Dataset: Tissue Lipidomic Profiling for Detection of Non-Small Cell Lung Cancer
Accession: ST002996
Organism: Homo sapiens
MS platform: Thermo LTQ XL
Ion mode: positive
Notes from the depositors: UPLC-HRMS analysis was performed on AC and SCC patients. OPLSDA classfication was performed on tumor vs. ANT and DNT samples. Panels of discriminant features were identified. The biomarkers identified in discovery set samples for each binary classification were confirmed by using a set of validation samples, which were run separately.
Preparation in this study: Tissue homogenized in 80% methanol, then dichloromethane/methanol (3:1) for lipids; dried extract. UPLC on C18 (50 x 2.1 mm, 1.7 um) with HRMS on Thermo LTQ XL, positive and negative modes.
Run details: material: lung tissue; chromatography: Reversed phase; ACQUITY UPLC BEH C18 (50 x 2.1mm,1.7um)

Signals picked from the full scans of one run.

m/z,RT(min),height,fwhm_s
260.1720,0.71,1.4e6,9
243.2105,0.71,1.1e6,8
328.3571,0.71,1.1e6,8
567.5097,0.71,9.6e5,6
344.3159,0.71,8.8e5,8
576.4100,0.71,8.8e5,6
557.2876,0.71,8.4e5,8
342.2999,0.71,7.9e5,17
319.2270,0.71,7.8e5,8
613.4913,0.71,7.5e5,6
281.2666,0.73,1.1e7,15
258.2790,0.73,9.1e6,8
466.3527,0.73,8.7e6,8
332.3310,0.73,4.1e6,9
522.2826,0.73,3.6e6,8
593.5249,0.73,2.6e6,6
191.0701,0.73,2.5e6,6
528.4104,0.73,2.3e6,8
224.2007,0.73,1.5e6,7
597.3034,0.73,1.3e6,7
251.2367,0.73,1.2e6,6
158.0923,0.73,1.1e6,14
228.1779,0.73,9.6e5,5
214.2528,0.73,8.4e5,8
376.3207,0.73,8.3e5,7
167.0338,0.73,7.9e5,5
616.4628,0.73,7.6e5,6
328.3210,0.73,7.3e5,8
316.3209,0.75,7.2e6,9
279.1590,0.75,6.9e6,7
261.2212,0.75,5.2e6,9
440.3578,0.75,3.3e6,8
267.1718,0.75,3.3e6,7
472.3423,0.75,3.1e6,7
484.3841,0.75,3.1e6,9
205.0858,0.75,3.0e6,7
268.2633,0.75,2.8e6,8
468.3890,0.75,2.6e6,7
371.3258,0.75,2.4e6,8
209.0807,0.75,2.4e6,7
